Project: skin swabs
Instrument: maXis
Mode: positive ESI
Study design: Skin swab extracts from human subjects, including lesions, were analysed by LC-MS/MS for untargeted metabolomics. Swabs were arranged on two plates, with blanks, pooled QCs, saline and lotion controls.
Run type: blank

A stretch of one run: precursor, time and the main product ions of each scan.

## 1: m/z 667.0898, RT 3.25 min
385.944 (161), 413.997 (104), 448.973 (134), 455.900 (101), 455.976 (85), 457.987 (181), 465.982 (99), 475.989 (85), 523.969 (139), 527.733 (94), 571.088 (156), 622.033 (999), 622.096 (172), 623.028 (197)

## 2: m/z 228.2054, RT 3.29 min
147.035 (803), 183.156 (576), 184.095 (706), 228.204 (999)

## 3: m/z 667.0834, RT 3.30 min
205.971 (135), 351.961 (120), 372.964 (120), 393.963 (143), 413.962 (151), 436.279 (141), 481.985 (128), 517.205 (162), 525.790 (114), 540.010 (120), 574.932 (151), 622.031 (999), 623.035 (269), 623.347 (135)

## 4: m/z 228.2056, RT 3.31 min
151.139 (244), 183.153 (999), 210.105 (52), 211.166 (303)

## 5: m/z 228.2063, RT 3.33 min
156.139 (498), 183.150 (999), 210.108 (201), 228.207 (201)

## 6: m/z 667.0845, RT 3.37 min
227.919 (196), 228.125 (225), 235.040 (211), 240.949 (227), 349.963 (230), 386.887 (267), 405.907 (140), 475.993 (166), 477.997 (188), 540.006 (338), 586.928 (259), 622.033 (999), 623.838 (180), 653.758 (132)

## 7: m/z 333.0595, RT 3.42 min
299.032 (999)

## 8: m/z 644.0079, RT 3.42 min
323.035 (80), 333.069 (999), 333.133 (223), 334.084 (212), 349.041 (195), 424.982 (141), 430.933 (96), 553.261 (132), 606.270 (174), 607.300 (80), 609.062 (96), 610.098 (40), 644.003 (155)

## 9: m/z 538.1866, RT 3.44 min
228.120 (151), 311.849 (56), 333.061 (999), 334.061 (292), 335.048 (75), 367.035 (73), 447.003 (69), 456.908 (62), 462.034 (83), 468.905 (67), 521.793 (78)

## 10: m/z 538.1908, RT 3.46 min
227.102 (58), 228.120 (166), 229.128 (132), 333.066 (999), 334.067 (88), 335.033 (66), 335.063 (152), 347.845 (31), 355.047 (122), 497.348 (81), 498.494 (135), 498.576 (78)

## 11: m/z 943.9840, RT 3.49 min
228.123 (168), 333.070 (106), 543.798 (89), 556.967 (74), 602.044 (76), 789.008 (98), 808.419 (89), 843.798 (89), 851.740 (98), 855.828 (70), 878.786 (116), 906.674 (72), 910.756 (76), 943.996 (999)

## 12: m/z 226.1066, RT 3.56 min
169.119 (594), 185.113 (568), 191.185 (448), 221.087 (482), 226.104 (999)

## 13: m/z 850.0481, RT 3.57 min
140.080 (450), 226.114 (281), 232.923 (251), 328.083 (324), 365.989 (346), 372.965 (229), 673.853 (298), 675.980 (225), 706.579 (251), 798.063 (229), 807.897 (268), 808.010 (999), 809.008 (627), 817.706 (255)

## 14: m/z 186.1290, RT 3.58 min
100.061 (76), 111.031 (68), 127.094 (117), 144.999 (86), 145.104 (174), 145.956 (82), 162.007 (67), 163.116 (999), 164.117 (101), 168.034 (77), 168.102 (55), 181.124 (98), 181.947 (144), 186.131 (784)

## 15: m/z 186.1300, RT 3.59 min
99.072 (84), 128.096 (91), 144.098 (67), 145.102 (445), 146.110 (175), 163.116 (999), 164.121 (64), 181.128 (73), 182.134 (84), 186.133 (684)

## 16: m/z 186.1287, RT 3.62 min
93.038 (83), 95.049 (91), 127.094 (241), 128.097 (78), 138.074 (63), 145.094 (86), 146.106 (131), 149.937 (41), 163.116 (999), 167.067 (52), 181.127 (145), 182.048 (24)

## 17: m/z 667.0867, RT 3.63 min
228.121 (213), 301.925 (108), 331.960 (135), 374.968 (184), 394.811 (132), 415.971 (172), 440.204 (132), 470.949 (124), 476.000 (128), 494.739 (110), 526.149 (120), 613.938 (114), 622.027 (999), 634.065 (108)

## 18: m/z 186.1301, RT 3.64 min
116.950 (77), 127.093 (260), 132.893 (76), 143.960 (99), 144.924 (75), 145.106 (166), 145.924 (99), 157.124 (90), 163.113 (946), 163.141 (91), 163.966 (85), 164.125 (84), 181.121 (80), 186.134 (999)

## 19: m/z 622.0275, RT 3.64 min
223.928 (49), 227.924 (73), 394.100 (45), 408.126 (47), 417.962 (45), 437.229 (47), 458.988 (40), 464.951 (44), 534.491 (38), 540.016 (73), 558.012 (45), 560.965 (43), 619.167 (106), 622.036 (999)

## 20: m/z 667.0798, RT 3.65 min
228.118 (110), 287.944 (82), 309.848 (158), 329.954 (76), 393.955 (151), 413.982 (112), 510.134 (255), 540.002 (147), 546.904 (84), 571.057 (153), 595.743 (104), 617.984 (114), 622.026 (999), 623.022 (160)

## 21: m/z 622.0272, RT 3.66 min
230.938 (60), 232.918 (63), 240.837 (72), 290.919 (64), 309.957 (59), 312.015 (58), 331.951 (65), 334.939 (90), 335.935 (104), 477.977 (77), 478.986 (66), 538.013 (57), 574.970 (56), 622.032 (999)

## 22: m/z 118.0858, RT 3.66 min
102.010 (120), 118.085 (999)

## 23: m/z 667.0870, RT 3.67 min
198.091 (125), 228.108 (140), 236.837 (147), 267.941 (181), 353.790 (143), 371.978 (165), 416.694 (134), 417.971 (120), 455.979 (166), 463.160 (115), 481.070 (116), 622.042 (999), 623.029 (192), 633.501 (159)

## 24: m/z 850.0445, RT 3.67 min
226.101 (132), 228.119 (212), 250.921 (155), 451.965 (157), 453.945 (212), 460.998 (150), 506.207 (192), 536.007 (167), 563.969 (267), 591.995 (170), 604.556 (240), 664.239 (157), 758.806 (135), 808.008 (999)

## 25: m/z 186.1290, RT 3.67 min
99.063 (214), 99.967 (97), 107.051 (115), 117.074 (174), 125.985 (113), 140.994 (139), 141.099 (146), 145.107 (354), 163.115 (999), 163.969 (165), 164.032 (160), 164.117 (146), 169.071 (123), 186.132 (811)

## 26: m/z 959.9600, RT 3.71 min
228.130 (244), 362.899 (149), 396.944 (242), 424.976 (144), 561.847 (162), 579.814 (133), 732.446 (141), 761.066 (183), 819.756 (348), 892.998 (186), 956.549 (330), 958.025 (316), 958.156 (282), 959.971 (999)

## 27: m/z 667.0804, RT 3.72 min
229.930 (149), 248.912 (159), 269.935 (101), 270.927 (115), 292.922 (157), 331.212 (103), 386.029 (115), 393.976 (191), 415.990 (135), 471.910 (111), 508.788 (143), 525.428 (218), 539.998 (149), 622.029 (999)

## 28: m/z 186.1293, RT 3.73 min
75.020 (52), 75.029 (62), 144.093 (44), 144.985 (15), 145.110 (144), 163.117 (495), 163.940 (49), 164.114 (38), 164.172 (50), 181.128 (159), 182.124 (23), 186.130 (999)

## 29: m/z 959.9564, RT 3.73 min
226.106 (85), 228.118 (145), 502.706 (96), 513.854 (85), 519.930 (92), 532.831 (73), 645.878 (106), 694.897 (118), 715.803 (63), 780.652 (84), 909.926 (117), 920.910 (104), 948.284 (61), 959.970 (999)

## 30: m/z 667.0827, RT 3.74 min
228.094 (151), 228.128 (156), 254.943 (151), 289.977 (151), 309.970 (183), 312.933 (137), 359.889 (107), 413.934 (118), 465.934 (143), 540.003 (145), 575.001 (179), 581.607 (107), 622.031 (999), 623.062 (185)

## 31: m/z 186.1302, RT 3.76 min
103.055 (122), 124.966 (43), 127.097 (93), 143.966 (101), 145.066 (74), 145.103 (167), 145.939 (80), 163.115 (999), 163.940 (73), 164.118 (195), 183.126 (64), 186.132 (692)

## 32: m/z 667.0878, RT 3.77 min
228.117 (206), 307.998 (283), 309.947 (157), 321.051 (230), 351.956 (274), 397.886 (221), 415.977 (227), 477.976 (206), 502.240 (172), 513.192 (172), 610.982 (160), 621.990 (925), 622.029 (999), 623.068 (197)

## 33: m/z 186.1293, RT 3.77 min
74.927 (89), 79.018 (89), 107.053 (80), 127.087 (45), 128.095 (165), 134.056 (59), 142.962 (143), 145.106 (474), 145.948 (129), 146.108 (139), 163.115 (801), 164.120 (536), 182.118 (50), 186.127 (999)

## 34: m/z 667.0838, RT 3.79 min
246.926 (230), 250.799 (95), 330.941 (319), 351.960 (161), 393.964 (206), 409.134 (233), 418.654 (122), 443.707 (188), 471.080 (134), 551.974 (95), 554.833 (119), 558.012 (239), 622.033 (999), 622.075 (310)

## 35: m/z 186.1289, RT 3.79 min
75.029 (164), 85.049 (127), 99.062 (307), 105.935 (132), 121.065 (149), 127.094 (203), 129.091 (132), 143.084 (160), 145.102 (371), 146.107 (504), 163.115 (999), 168.104 (137), 181.105 (98), 186.129 (815)

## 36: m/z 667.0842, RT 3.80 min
228.123 (358), 351.972 (99), 355.833 (113), 464.655 (88), 472.864 (95), 522.600 (73), 558.017 (71), 561.804 (77), 568.428 (99), 570.007 (223), 588.029 (168), 596.906 (170), 621.898 (144), 622.031 (999)

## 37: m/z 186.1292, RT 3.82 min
75.023 (94), 89.039 (32), 99.064 (65), 127.088 (59), 142.091 (72), 145.105 (341), 145.934 (66), 146.074 (66), 163.115 (999), 163.138 (78), 164.118 (202), 181.123 (373), 182.123 (182), 186.133 (495)

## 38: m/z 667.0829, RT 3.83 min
163.044 (149), 212.051 (114), 248.919 (163), 269.933 (300), 326.040 (121), 365.959 (155), 384.713 (161), 455.992 (188), 572.975 (131), 573.871 (125), 590.041 (120), 622.030 (999), 623.064 (137), 652.037 (137)

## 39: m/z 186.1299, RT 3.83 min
83.085 (96), 89.045 (126), 103.035 (131), 114.970 (101), 127.093 (189), 145.105 (528), 163.116 (680), 165.108 (20), 169.121 (145), 181.004 (90), 181.123 (279), 186.133 (999)

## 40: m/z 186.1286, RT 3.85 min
127.098 (83), 144.002 (51), 145.103 (362), 145.954 (117), 146.103 (89), 161.966 (109), 163.113 (999), 164.120 (226), 181.126 (384), 182.123 (106), 186.130 (630)

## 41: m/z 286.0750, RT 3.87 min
228.123 (999), 247.079 (125), 248.829 (226), 251.908 (68), 260.083 (188), 267.198 (115)

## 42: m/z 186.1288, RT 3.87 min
127.098 (218), 128.097 (100), 142.087 (102), 143.997 (89), 145.105 (484), 146.108 (47), 163.115 (999), 164.118 (173), 168.098 (62), 181.125 (180), 186.132 (663)

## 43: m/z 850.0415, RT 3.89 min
228.121 (330), 308.957 (204), 371.148 (278), 398.834 (214), 424.215 (146), 542.718 (172), 583.987 (225), 616.914 (159), 713.385 (242), 747.696 (144), 758.896 (149), 808.002 (999), 808.999 (439), 850.039 (305)

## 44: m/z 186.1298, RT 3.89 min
107.056 (65), 125.020 (81), 125.097 (105), 127.092 (115), 128.099 (68), 145.093 (83), 145.113 (115), 163.115 (998), 168.098 (48), 172.954 (61), 181.123 (99), 183.127 (70), 186.131 (999)

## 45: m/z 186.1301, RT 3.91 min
89.040 (43), 99.063 (63), 101.042 (50), 112.073 (63), 127.092 (47), 127.965 (44), 140.084 (54), 142.087 (52), 145.104 (226), 147.081 (56), 163.115 (999), 164.121 (43), 181.129 (42), 186.129 (532)

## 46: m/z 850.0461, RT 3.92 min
228.118 (288), 268.785 (261), 360.992 (203), 409.085 (171), 418.217 (169), 447.980 (161), 527.726 (208), 563.974 (173), 583.959 (239), 675.934 (178), 808.004 (999), 808.990 (261), 846.978 (381), 850.050 (288)

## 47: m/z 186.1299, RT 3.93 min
108.917 (46), 116.051 (69), 127.090 (159), 129.067 (42), 140.071 (67), 145.105 (337), 158.112 (20), 163.116 (999), 163.155 (103), 164.113 (117), 167.162 (73), 181.127 (351), 186.128 (393)

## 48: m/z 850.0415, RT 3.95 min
104.052 (158), 120.074 (163), 288.000 (194), 317.938 (149), 328.918 (181), 395.116 (167), 436.122 (145), 522.019 (151), 564.273 (199), 675.959 (185), 759.848 (201), 764.945 (136), 808.000 (999), 850.047 (271)

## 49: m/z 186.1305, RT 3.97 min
75.026 (116), 83.090 (76), 99.064 (118), 100.063 (81), 127.095 (124), 143.961 (80), 143.977 (94), 144.085 (122), 145.106 (432), 146.135 (137), 163.116 (999), 164.115 (218), 181.125 (252), 186.129 (604)

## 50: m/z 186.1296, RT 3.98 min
121.066 (77), 127.095 (399), 145.106 (448), 145.932 (110), 163.115 (938), 164.117 (86), 165.106 (37), 181.128 (213), 182.134 (77), 186.131 (999)

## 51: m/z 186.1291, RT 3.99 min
95.034 (87), 127.094 (138), 128.095 (155), 132.897 (95), 141.057 (74), 145.107 (217), 161.099 (70), 163.115 (892), 164.119 (251), 165.111 (67), 168.106 (65), 168.120 (75), 181.958 (112), 186.131 (999)

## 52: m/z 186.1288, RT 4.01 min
97.966 (69), 107.052 (85), 127.093 (259), 142.094 (41), 143.103 (67), 145.104 (269), 147.090 (35), 149.015 (94), 163.115 (999), 164.118 (90), 170.120 (90), 181.127 (324), 182.110 (51), 186.131 (971)

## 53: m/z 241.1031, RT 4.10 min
85.093 (124), 177.135 (92), 241.106 (999)

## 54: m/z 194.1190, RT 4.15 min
154.963 (119), 180.995 (156), 194.120 (999)

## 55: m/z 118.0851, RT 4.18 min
91.055 (84), 118.085 (999)

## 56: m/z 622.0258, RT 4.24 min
206.940 (64), 206.969 (65), 274.932 (64), 287.947 (85), 327.960 (60), 331.952 (156), 382.791 (69), 387.880 (64), 433.245 (63), 455.999 (82), 475.990 (98), 495.978 (97), 563.847 (62), 622.027 (999)

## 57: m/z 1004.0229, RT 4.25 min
228.124 (333), 229.121 (224), 305.974 (242), 336.834 (207), 395.188 (249), 503.024 (287), 554.308 (193), 555.098 (214), 648.852 (301), 681.990 (221), 826.900 (228), 880.515 (200), 943.984 (999), 968.797 (200)

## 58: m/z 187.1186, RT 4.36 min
145.963 (296), 163.117 (714), 169.082 (150), 181.118 (353), 187.117 (999)

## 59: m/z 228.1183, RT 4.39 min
121.068 (757), 141.982 (715), 187.116 (988), 200.981 (536), 211.184 (999)

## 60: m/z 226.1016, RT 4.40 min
91.000 (999), 106.112 (113), 140.998 (885), 190.927 (556), 207.036 (432), 211.170 (772)
